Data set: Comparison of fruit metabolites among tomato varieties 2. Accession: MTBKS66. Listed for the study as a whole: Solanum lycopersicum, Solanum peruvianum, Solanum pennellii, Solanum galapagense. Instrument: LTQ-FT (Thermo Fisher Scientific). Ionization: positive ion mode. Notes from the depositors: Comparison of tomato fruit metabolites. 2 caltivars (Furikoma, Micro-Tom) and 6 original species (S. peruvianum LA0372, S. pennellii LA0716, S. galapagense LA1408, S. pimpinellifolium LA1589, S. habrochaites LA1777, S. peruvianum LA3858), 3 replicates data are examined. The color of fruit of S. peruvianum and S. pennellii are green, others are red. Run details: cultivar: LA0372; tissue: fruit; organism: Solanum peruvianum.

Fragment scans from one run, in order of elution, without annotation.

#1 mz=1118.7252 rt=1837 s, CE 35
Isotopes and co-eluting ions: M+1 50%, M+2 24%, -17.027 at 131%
strong (>30%): 444.4470 794.3118 1100.7144
medium (5-30%): 588.9580 795.1245 807.9972 874.3453 970.1794 1015.3386 1047.9619

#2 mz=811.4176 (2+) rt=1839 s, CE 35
strong (>30%): 680.4778 737.0490
medium (5-30%): 666.2361 679.8112 722.9016 736.4398 737.9117 788.3179 789.0520 793.6695 1066.4648 1164.4364 1165.5159 1166.6361 1222.5549
weak (<5%): 667.0699 728.4186 802.1375 995.4822 1065.4438 1221.4685 1223.4609

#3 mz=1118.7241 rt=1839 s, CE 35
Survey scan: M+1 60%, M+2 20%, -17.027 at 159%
strong (>30%): 537.7592 792.8315 956.0349 989.8171 1082.4406 1100.3962
medium (5-30%): 356.3516

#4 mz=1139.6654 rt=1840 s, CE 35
strong (>30%): 1081.5499 1121.6017
weak (<5%): 1010.5979 1053.5398 1082.7974 1111.6208

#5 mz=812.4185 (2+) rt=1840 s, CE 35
strong (>30%): 680.5822 681.4549 737.0618 737.9528
medium (5-30%): 666.5052 667.4119 722.9134 723.9002 729.3245 789.2507 790.0153 794.6050 803.1049 1066.4674 1165.5513 1166.5334 1167.5054 1223.7042
weak (<5%): 308.2370 682.4022 724.5753 728.2412 739.0279 795.5299 995.3369 996.4363 1067.4895 1068.5815 1164.6550 1168.6694 1222.5548 1224.5303

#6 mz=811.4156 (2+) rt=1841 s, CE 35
strong (>30%): 680.4169 736.9009
medium (5-30%): 666.1964 722.9420 728.1044 788.3071 789.1153 793.5906 1066.4360 1164.7156 1165.5170 1222.5764
weak (<5%): 308.2529 681.4388 737.9094 794.4548 802.2318 995.4272 1065.5297 1166.5642 1221.7083

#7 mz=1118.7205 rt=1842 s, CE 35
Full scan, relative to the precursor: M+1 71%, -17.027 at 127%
strong (>30%): 350.4130 681.2035 776.2185 795.6056 1059.3136
medium (5-30%): 633.2811 666.5560 794.7922 838.0969 956.2678

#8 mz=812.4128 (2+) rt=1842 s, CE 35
strong (>30%): 680.5624 681.4092 737.0583 737.9678
medium (5-30%): 666.1902 667.1577 723.1580 723.8882 729.0062 789.2745 789.9899 794.3020 795.0587 803.2377 1067.5042 1165.4478 1166.4756 1167.5381 1224.5981
weak (<5%): 668.0143 715.2649 724.5482 728.1394 739.0869 781.5197 995.5479 996.4788 1066.4563 1068.5494 1164.5049 1221.5649 1222.5587 1223.5691

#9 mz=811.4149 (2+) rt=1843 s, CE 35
strong (>30%): 680.4993 736.9566
medium (5-30%): 666.4788 679.8951 722.9769 788.4874 793.6033 1066.4021 1164.5640 1165.4762 1166.3993 1222.5543
weak (<5%): 308.1497 665.7161 681.5151 727.7026 728.3898 737.9229 794.5538 802.2061 995.5068 1065.3979 1221.4514

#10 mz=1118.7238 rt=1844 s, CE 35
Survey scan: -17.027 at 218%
strong (>30%): 666.4478 794.2657 956.3572 971.2961 981.6663 1082.0670
medium (5-30%): 477.0802 485.3136 529.1978 548.6026 704.5107 762.5395 793.4867 872.4076 990.7034

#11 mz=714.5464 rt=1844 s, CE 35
strong (>30%): 233.2608 317.2175 370.7603 473.4251 501.4139 503.2371 525.5527 534.1927 534.7949 557.0103 583.3826 593.3680 640.4306 672.1462 696.1796 697.6473
medium (5-30%): 262.8773 337.9622 458.2196 502.5215 581.9690 611.9771 639.2184 669.4516 671.1607 680.3315

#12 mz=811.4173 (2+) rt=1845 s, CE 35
strong (>30%): 680.2424 736.7590 737.4565
medium (5-30%): 666.2682 680.9832 723.0482 788.5263 793.7676 802.1685 1066.4790 1164.4646 1165.4418 1166.5542 1222.6222
weak (<5%): 308.2812 666.9090 727.7430 728.5401 794.5207 994.4427 995.4412 1065.4221 1067.6072 1221.6893 1223.6287

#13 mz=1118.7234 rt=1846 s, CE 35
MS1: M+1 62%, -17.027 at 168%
strong (>30%): 501.2908 1006.7615 1100.7267
medium (5-30%): 681.2723 1029.3828 1050.6454 1091.6123

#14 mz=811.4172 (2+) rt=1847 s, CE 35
strong (>30%): 680.5271 736.7672 737.4935
medium (5-30%): 666.2402 679.9141 722.7745 723.4886 728.2051 788.5627 793.4274 794.1254 802.1000 1066.4825 1164.5758 1165.5582 1166.6033 1222.6034
weak (<5%): 308.1955 456.3283 538.3250 626.2407 666.8755 681.5163 779.5540 994.3933 995.4356 1065.3396 1067.5898 1221.5408 1223.5886

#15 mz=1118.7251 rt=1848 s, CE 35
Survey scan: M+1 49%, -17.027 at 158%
strong (>30%): 339.2223 483.9557 665.6510 666.4521 681.1775 794.4209 850.2780 956.6027 960.2711 1100.5881

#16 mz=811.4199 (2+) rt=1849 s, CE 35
strong (>30%): 680.5091 736.9854
medium (5-30%): 666.2222 679.8885 722.9771 736.3411 737.8774 788.4205 789.0456 793.7097 1066.4830 1164.5281 1165.5503 1166.5317 1222.5416
weak (<5%): 667.0261 681.4540 728.0788 794.5948 802.0495 994.4831 995.5364 1065.3821 1067.6379 1221.5675 1223.5145

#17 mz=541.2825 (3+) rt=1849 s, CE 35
strong (>30%): 736.4835
medium (5-30%): 491.3609 509.6711
weak (<5%): 497.8654 525.7187 582.9171 679.6957 680.3936

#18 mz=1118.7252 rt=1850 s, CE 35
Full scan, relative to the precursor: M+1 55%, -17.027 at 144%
strong (>30%): 664.5775 666.3512 675.7592 681.7930 776.2374 902.4916 908.3812 989.1527 992.2522
medium (5-30%): 636.4154 1055.3833

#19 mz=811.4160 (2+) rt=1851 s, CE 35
strong (>30%): 680.5958 736.7647
medium (5-30%): 666.2191 667.0069 679.9798 722.8510 737.4722 788.5174 793.2948 794.0555 1066.4819 1164.5696 1165.5359 1222.5747
weak (<5%): 308.2509 671.6389 681.3541 723.7341 727.7225 728.4128 802.0014 994.4665 995.4270 1065.4219 1166.5924 1221.4004 1223.5686 1359.5421

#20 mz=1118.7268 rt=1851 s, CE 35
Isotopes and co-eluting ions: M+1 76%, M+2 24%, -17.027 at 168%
strong (>30%): 795.3924
medium (5-30%): 575.4772 666.4127 775.8223 776.5091 851.1583 1101.1416

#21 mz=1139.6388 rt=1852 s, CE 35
strong (>30%): 1081.5684 1121.6072
weak (<5%): 1010.5885 1053.5457 1082.5066 1111.6503

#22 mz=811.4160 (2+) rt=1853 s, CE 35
strong (>30%): 680.2988 736.8940
medium (5-30%): 666.3779 681.0414 722.9421 728.0730 737.8382 788.5282 793.5824 1066.4689 1164.3425 1165.4629 1222.4978
weak (<5%): 671.5048 794.5108 801.9711 802.5958 994.4807 995.4113 1065.5261 1166.4500 1221.4131 1223.5439

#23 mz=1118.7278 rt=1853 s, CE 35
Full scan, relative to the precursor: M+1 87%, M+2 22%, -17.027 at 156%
strong (>30%): 466.0474 663.4905 682.2003 949.2006 954.8912 956.6005 1100.4677
medium (5-30%): 600.3487 776.5385 938.7516

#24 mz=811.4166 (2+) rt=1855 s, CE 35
strong (>30%): 680.2145 736.7613 737.4637
medium (5-30%): 666.2099 680.8422 722.8385 723.4975 788.3329 788.9802 794.0945 1065.6060 1066.4904 1164.4796 1165.4966 1166.5071 1222.5203
weak (<5%): 308.2879 439.2393 456.2449 667.0367 681.4805 727.7529 728.4992 793.3243 802.1382 994.5427 995.5385 1221.6655 1223.5461

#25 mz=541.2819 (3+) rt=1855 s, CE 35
strong (>30%): 736.5367
medium (5-30%): 491.3953 509.7385 525.5814 680.0825
weak (<5%): 497.6548 582.7813 737.5027

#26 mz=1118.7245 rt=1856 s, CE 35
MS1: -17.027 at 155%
strong (>30%): 743.8755 809.7148 979.7218 1100.3281
medium (5-30%): 937.1782 955.9843

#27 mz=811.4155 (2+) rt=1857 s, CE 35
strong (>30%): 680.2353 736.9482
medium (5-30%): 666.3185 680.8571 722.7534 788.3288 788.9500 793.7045 1066.4451 1164.7711 1165.5825 1166.6401 1222.5055
weak (<5%): 308.2603 681.4980 723.5265 728.5648 737.9039 801.9747 994.5388 995.4163 1065.4028 1067.5674 1221.5005 1223.5458

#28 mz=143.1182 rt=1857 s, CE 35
strong (>30%): 125.0224
medium (5-30%): 97.1198 102.0877 134.0826
weak (<5%): 107.1402 114.9880

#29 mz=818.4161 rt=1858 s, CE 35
strong (>30%): 679.9647 736.5869 786.5724
medium (5-30%): 472.2798 642.3481 666.0665 687.5693 722.4389 728.0251 744.1763 777.8144 778.4711 801.0154
weak (<5%): 308.3430 415.2402 442.0436 455.3336 571.4277 674.1223 681.2213 688.3650 698.8232 723.1540 730.2036 735.6122 744.9755 768.7528 787.6021 795.7006 800.2844 801.7601 808.3033

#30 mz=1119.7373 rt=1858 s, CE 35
strong (>30%): 682.4850 795.2623 896.3839
medium (5-30%): 1073.5466 1083.7036 1091.9506

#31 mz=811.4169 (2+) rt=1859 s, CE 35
strong (>30%): 680.5345 736.9948
medium (5-30%): 666.4568 679.9127 722.8910 736.3444 788.3250 789.0589 793.6454 1066.4299 1164.4585 1165.4934 1166.5547 1222.5352
weak (<5%): 308.1698 665.7007 681.5350 723.6736 728.0854 737.9518 801.8758 802.5201 994.4753 995.4813 1065.4037 1067.5190 1221.5735 1223.5461

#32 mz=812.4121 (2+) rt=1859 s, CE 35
strong (>30%): 681.1760 737.0654 737.9474
medium (5-30%): 666.7696 667.4960 680.2289 681.8784 723.2257 723.9177 728.9946 789.3076 789.9321 794.6479 795.5606 996.3968 1165.6375 1166.5645 1167.4530 1222.5011 1223.6799 1224.6592
weak (<5%): 538.9173 666.1194 672.4568 728.1489 738.9064 803.2072 995.3792 1065.4326 1066.5214 1067.4285 1068.5961 1164.7803 1168.5420

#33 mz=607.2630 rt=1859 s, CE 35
strong (>30%): 395.2667
medium (5-30%): 363.1941 396.2828
weak (<5%): 575.1809

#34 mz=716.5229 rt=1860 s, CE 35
strong (>30%): 575.5180
medium (5-30%): 574.9162

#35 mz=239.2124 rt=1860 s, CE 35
strong (>30%): 133.1544 167.0830 181.1273 182.9686 197.0452 197.9645 207.2057 208.2161 221.0651
medium (5-30%): 87.0864 108.9202 129.0824 166.0174 169.1352 175.1785 178.2301 179.2164 193.0940 202.9802 204.0472 205.0388 210.9741 218.8572 222.0827 223.9987
weak (<5%): 185.0426

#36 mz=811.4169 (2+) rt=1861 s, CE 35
strong (>30%): 680.2420 736.7758 737.4706
medium (5-30%): 666.1982 680.9645 722.7504 723.4531 728.0632 788.3734 789.1048 793.2381 793.8683 802.0473 1065.5520 1066.4435 1164.4998 1165.4795 1166.5189 1222.4501
weak (<5%): 308.2357 538.3076 667.0609 671.8999 794.6232 994.4199 995.4193 1221.4338 1223.5986

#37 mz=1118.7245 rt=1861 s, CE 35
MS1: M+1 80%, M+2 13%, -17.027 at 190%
strong (>30%): 485.4316 615.2257 666.4838 795.5228 909.7118 987.2778 1060.3838
medium (5-30%): 762.1411

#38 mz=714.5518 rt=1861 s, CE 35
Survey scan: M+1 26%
strong (>30%): 311.7071 385.3165 398.4783 429.5280 520.4814 521.1857 522.6592 534.5574 567.3785 610.2973 633.4763 655.6513 671.8073 678.3974 696.6464 698.1021
medium (5-30%): 299.3213 390.2309 443.2458 485.4639 502.2083 535.4178 552.5517 573.4963 586.3005 620.1092

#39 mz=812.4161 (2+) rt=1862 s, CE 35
strong (>30%): 680.5460 681.4511 737.0573 737.9700
medium (5-30%): 666.6577 667.6254 723.0877 723.9254 789.4656 794.6304 803.0765 1066.4854 1067.4360 1165.6272 1166.5448 1167.5508 1222.6470 1223.6174 1224.5376
weak (<5%): 308.2242 665.8145 682.3790 727.9468 728.7553 729.6057 788.8411 795.5394 995.4391 1068.4290 1164.8405 1168.5660 1221.8038

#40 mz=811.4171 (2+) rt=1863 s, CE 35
strong (>30%): 680.1875 736.7549 737.4583
medium (5-30%): 666.1578 680.9659 723.0034 788.5535 793.3979 1065.6318 1066.4618 1164.4937 1165.5785 1222.5767
weak (<5%): 308.2834 666.9254 727.6871 728.3525 794.1040 801.8874 994.4234 995.5703 1067.4113 1166.4553 1221.4955
